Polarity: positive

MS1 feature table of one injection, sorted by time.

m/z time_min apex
533.469 16.92 2.1e1
754.719 16.92 1.0e1
581.570 16.93 4.9e1
672.634 16.93 4.6e1
631.582 16.93 3.5e1
639.653 16.93 3.3e1
600.542 16.93 3.1e1
561.511 16.93 3.0e1
525.518 16.93 2.1e1
326.876 16.93 1.8e1
383.280 16.93 1.4e1
603.549 16.94 4.2e1
704.688 16.94 3.8e1
553.554 16.94 3.3e1
549.501 16.94 2.8e1
546.500 16.94 2.3e1
149.027 16.94 1.4e1
607.591 16.95 5.5e1
593.398 16.95 2.1e1
712.683 16.95 2.0e1
483.452 16.95 1.2e1
440.941 16.95 1.1e1
567.557 16.95 4.8e1
548.514 16.95 3.9e1
393.300 16.95 3.5e1
643.584 16.95 3.2e1
661.641 16.95 3.0e1
692.721 16.95 3.0e1
498.493 16.95 2.5e1
532.481 16.95 2.3e1
673.634 16.95 2.2e1
705.700 16.95 1.8e1
593.560 16.96 5.1e1
674.650 16.96 3.8e1
419.309 16.96 3.1e1
146.983 16.96 2.2e1
518.460 16.97 2.0e1
585.506 16.97 2.0e1
679.712 16.97 1.7e1
600.534 16.98 2.9e1
537.509 16.98 2.4e1
443.329 16.98 2.3e1
678.690 16.99 4.9e1
621.425 16.99 3.7e1
629.578 16.99 2.6e1
496.484 16.99 2.6e1
374.303 16.99 2.3e1
268.262 16.99 1.5e1
284.182 17.00 4.6e1
226.179 17.00 3.7e1
175.148 17.00 2.6e1
211.171 17.00 2.3e1
821.527 17.00 2.2e1
401.932 17.00 2.0e1
170.100 17.00 1.3e1
111.019 17.00 9.1e0
652.665 17.01 4.6e1
284.177 17.01 4.2e1
698.658 17.01 3.1e1
217.104 17.01 2.2e1
621.599 17.01 5.3e1
495.458 17.01 1.5e1
124.089 17.01 1.0e1
429.312 17.02 1.4e1
572.509 17.03 2.9e1
726.668 17.03 2.3e1
680.691 17.04 4.2e1
546.488 17.04 3.2e1
713.648 17.04 1.9e1
257.135 17.04 1.3e1
259.148 17.04 1.2e1
672.644 17.05 5.0e1
599.529 17.05 3.5e1
615.556 17.05 3.3e1
627.564 17.05 2.8e1
541.548 17.05 2.6e1
507.461 17.05 2.2e1
575.407 17.05 2.0e1
754.722 17.05 1.8e1
735.774 17.05 1.7e1
531.474 17.05 1.5e1
563.525 17.06 4.3e1
531.396 17.06 3.7e1
645.602 17.06 3.7e1
663.648 17.06 3.7e1
543.453 17.06 2.1e1
343.978 17.06 2.1e1
626.643 17.06 1.9e1
513.519 17.06 1.4e1
516.440 17.06 1.3e1
550.530 17.06 5.5e1
591.562 17.06 4.7e1
628.580 17.06 4.5e1
656.606 17.06 4.5e1
730.717 17.06 4.3e1
601.545 17.06 4.1e1
637.648 17.06 4.0e1
215.124 17.06 3.8e1
655.586 17.06 3.7e1
518.452 17.06 2.7e1
469.915 17.06 2.5e1
733.700 17.06 1.6e1
643.576 17.07 3.8e1
684.638 17.07 3.8e1
611.618 17.07 3.5e1
573.500 17.07 3.1e1
699.640 17.07 2.9e1
742.719 17.07 2.4e1
736.732 17.07 2.2e1
521.472 17.07 2.1e1
365.885 17.07 1.4e1
666.680 17.08 4.5e1
670.608 17.08 4.4e1
645.606 17.08 4.3e1
657.602 17.08 4.1e1
587.518 17.08 3.6e1
520.482 17.08 3.4e1
673.637 17.08 3.1e1
715.678 17.08 3.0e1
726.688 17.08 2.4e1
784.768 17.08 1.3e1
513.399 17.08 9.2e0
617.564 17.09 5.5e1
548.506 17.09 5.2e1
619.591 17.09 5.2e1
597.594 17.09 4.6e1
859.609 17.09 4.6e1
586.523 17.09 4.1e1
537.511 17.09 4.1e1
534.496 17.09 3.8e1
368.382 17.09 3.4e1
687.654 17.09 2.9e1
326.880 17.09 2.4e1
743.493 17.09 2.4e1
530.831 17.09 2.0e1
634.865 17.09 1.6e1
673.896 17.09 1.5e1
595.596 17.10 5.3e1
688.667 17.10 4.6e1
563.521 17.10 4.5e1
304.970 17.10 3.2e1
545.473 17.10 2.8e1
748.521 17.10 2.7e1
680.473 17.10 2.5e1
760.735 17.10 2.3e1
709.716 17.10 2.2e1
688.444 17.10 1.4e1
170.095 17.10 1.3e1
259.155 17.10 1.3e1
565.541 17.11 5.1e1
694.495 17.11 4.9e1
663.666 17.11 4.4e1
1103.741 17.11 1.9e1
702.677 17.12 5.3e1
742.487 17.12 5.0e1
583.591 17.12 4.6e1
664.461 17.12 4.2e1
522.498 17.12 4.2e1
718.691 17.12 4.0e1
539.531 17.12 3.7e1
547.493 17.12 3.1e1
619.423 17.12 2.3e1
689.171 17.12 1.8e1
124.086 17.12 1.6e1
103.953 17.12 1.6e1
656.598 17.12 5.1e1
647.616 17.12 4.1e1
684.643 17.12 3.7e1
556.572 17.12 3.4e1
598.623 17.12 2.6e1
612.637 17.12 2.5e1
724.680 17.12 2.4e1
217.106 17.12 2.0e1
551.527 17.13 5.2e1
600.541 17.13 5.0e1
102.128 17.13 3.4e1
520.475 17.13 3.3e1
496.476 17.13 2.6e1
717.703 17.13 2.5e1
860.612 17.13 2.4e1
504.448 17.13 2.0e1
614.552 17.14 4.8e1
526.525 17.14 4.7e1
625.632 17.14 3.5e1
480.450 17.14 2.6e1
543.437 17.14 2.0e1
681.592 17.14 1.9e1
540.545 17.15 5.4e1
684.197 17.15 5.2e1
510.496 17.15 5.0e1
581.580 17.15 4.8e1
700.664 17.15 4.6e1
469.924 17.15 3.9e1
627.547 17.15 3.4e1
498.500 17.15 3.2e1
634.881 17.15 3.0e1
731.719 17.15 2.8e1
484.484 17.15 2.2e1
471.325 17.15 2.0e1
414.275 17.15 1.8e1
631.584 17.16 5.3e1
589.547 17.16 4.9e1
601.536 17.16 4.6e1
534.500 17.16 4.4e1
698.219 17.16 3.2e1
699.214 17.16 2.3e1
747.519 17.16 2.3e1
768.702 17.16 2.1e1
870.771 17.16 1.5e1
577.542 17.17 5.4e1
642.588 17.17 4.6e1
629.558 17.17 4.1e1
675.642 17.17 3.8e1
573.514 17.17 3.3e1
703.687 17.17 2.8e1
740.687 17.17 2.7e1
427.298 17.17 2.2e1
530.838 17.17 2.0e1
149.928 17.17 1.3e1
399.312 17.17 5.3e1
670.609 17.17 4.3e1
575.526 17.17 3.5e1
508.483 17.17 3.4e1
182.190 17.17 3.3e1
587.529 17.17 3.2e1
542.555 17.17 3.2e1
712.661 17.17 2.7e1
559.493 17.17 2.3e1
537.906 17.17 2.0e1
696.664 17.18 4.9e1
663.657 17.18 4.2e1
679.678 17.18 4.2e1
669.613 17.18 3.7e1
102.088 17.18 2.7e1
519.457 17.18 2.5e1
772.764 17.18 2.2e1
557.461 17.18 2.0e1
705.821 17.18 1.9e1
548.515 17.19 5.4e1
588.536 17.19 5.4e1
536.517 17.19 5.3e1
714.675 17.19 4.1e1
629.576 17.19 3.8e1
710.669 17.19 3.3e1
687.646 17.19 2.9e1
571.485 17.19 2.6e1
736.776 17.19 1.4e1
454.442 17.19 1.4e1
614.563 17.20 4.7e1
631.591 17.20 4.4e1
716.687 17.20 4.3e1
575.408 17.20 3.1e1
547.503 17.20 3.0e1
464.385 17.20 3.0e1
484.476 17.20 2.4e1
497.481 17.20 1.9e1
628.563 17.21 5.1e1
422.333 17.21 3.8e1
512.513 17.21 3.4e1
673.877 17.21 2.3e1
462.848 17.21 1.5e1
574.527 17.22 5.3e1
611.617 17.22 4.7e1
510.492 17.22 4.6e1
627.553 17.22 3.6e1
523.504 17.22 3.2e1
725.662 17.22 1.6e1
112.086 17.22 1.1e1
560.506 17.23 4.6e1
714.665 17.23 3.7e1
625.644 17.23 3.6e1
599.515 17.23 3.6e1
705.699 17.23 3.2e1
478.431 17.23 1.8e1
493.436 17.23 1.8e1
147.934 17.23 1.1e1
656.610 17.23 4.3e1
401.935 17.23 3.5e1
533.477 17.23 3.1e1
619.433 17.23 2.9e1
802.782 17.23 2.2e1
530.833 17.23 2.1e1
672.638 17.24 5.4e1
273.166 17.24 5.2e1
682.632 17.24 4.6e1
586.528 17.24 3.7e1
520.472 17.24 3.6e1
182.191 17.24 3.4e1
573.504 17.24 3.2e1
215.121 17.24 2.9e1
707.682 17.24 2.7e1
495.458 17.24 1.7e1
490.434 17.24 1.5e1
567.559 17.25 5.0e1
585.501 17.25 3.3e1
760.747 17.25 3.1e1
326.879 17.25 2.9e1
566.890 17.25 2.6e1
541.542 17.25 2.3e1
569.460 17.25 1.5e1
659.618 17.26 4.6e1
686.650 17.26 4.5e1
691.672 17.26 3.7e1
570.596 17.26 3.1e1
673.884 17.26 2.5e1
186.146 17.26 2.0e1
217.107 17.26 2.0e1
753.657 17.26 1.6e1
501.864 17.26 1.6e1
702.674 17.27 5.1e1
545.460 17.27 2.5e1
625.531 17.27 2.5e1
634.875 17.27 2.3e1
517.438 17.27 1.9e1
257.139 17.27 1.7e1
747.764 17.27 1.7e1
738.659 17.27 1.4e1
651.636 17.28 5.1e1
642.592 17.28 4.8e1
563.528 17.28 4.5e1
512.506 17.28 3.7e1
229.143 17.28 3.6e1
699.643 17.28 2.9e1
506.466 17.28 2.7e1
560.516 17.28 5.5e1
548.517 17.28 5.1e1
583.581 17.28 4.7e1
522.501 17.28 4.2e1
698.652 17.28 3.7e1
665.674 17.28 3.4e1
500.517 17.28 1.9e1
103.958 17.28 1.7e1
491.415 17.28 1.1e1
665.660 17.29 5.5e1
413.265 17.29 5.2e1
675.655 17.29 4.3e1
565.541 17.29 4.2e1
551.532 17.29 4.1e1
697.624 17.29 2.5e1
588.530 17.30 5.1e1
577.537 17.30 4.9e1
534.495 17.30 4.8e1
589.539 17.30 4.2e1
229.138 17.30 3.7e1
686.521 17.30 3.2e1
464.388 17.30 1.7e1
684.626 17.31 4.0e1
546.501 17.31 3.9e1
570.587 17.31 3.9e1
569.576 17.31 3.3e1
480.456 17.31 2.2e1
527.538 17.31 2.2e1
741.857 17.31 2.0e1
524.510 17.32 5.4e1
670.618 17.32 4.4e1
498.896 17.32 3.3e1
656.597 17.33 5.5e1
623.624 17.33 5.4e1
338.339 17.33 5.1e1
655.594 17.33 4.4e1
549.512 17.33 4.3e1
730.690 17.33 4.2e1
720.708 17.33 4.2e1
500.497 17.33 2.2e1
544.475 17.33 2.2e1
630.477 17.33 1.9e1
635.616 17.34 5.5e1
587.517 17.34 4.7e1
584.604 17.34 4.2e1
551.521 17.34 4.2e1
714.674 17.34 4.0e1
440.935 17.34 1.6e1
505.440 17.34 1.6e1
561.503 17.34 3.9e1
566.880 17.34 2.9e1
433.333 17.34 2.2e1
519.461 17.34 2.1e1
504.449 17.34 2.0e1
571.475 17.34 1.8e1
438.399 17.34 1.0e1
631.590 17.35 5.3e1
575.527 17.35 4.1e1
559.484 17.35 3.6e1
523.499 17.35 2.9e1
600.546 17.36 4.8e1
657.604 17.36 4.0e1
823.548 17.36 3.8e1
701.667 17.36 2.6e1
673.882 17.36 2.5e1
102.093 17.36 2.1e1
365.882 17.36 1.8e1
462.859 17.36 1.4e1
642.582 17.37 5.4e1
565.540 17.37 5.3e1
672.639 17.37 5.3e1
455.309 17.37 3.9e1
677.658 17.37 3.6e1
532.469 17.37 3.1e1
575.417 17.37 2.5e1
186.149 17.37 1.9e1
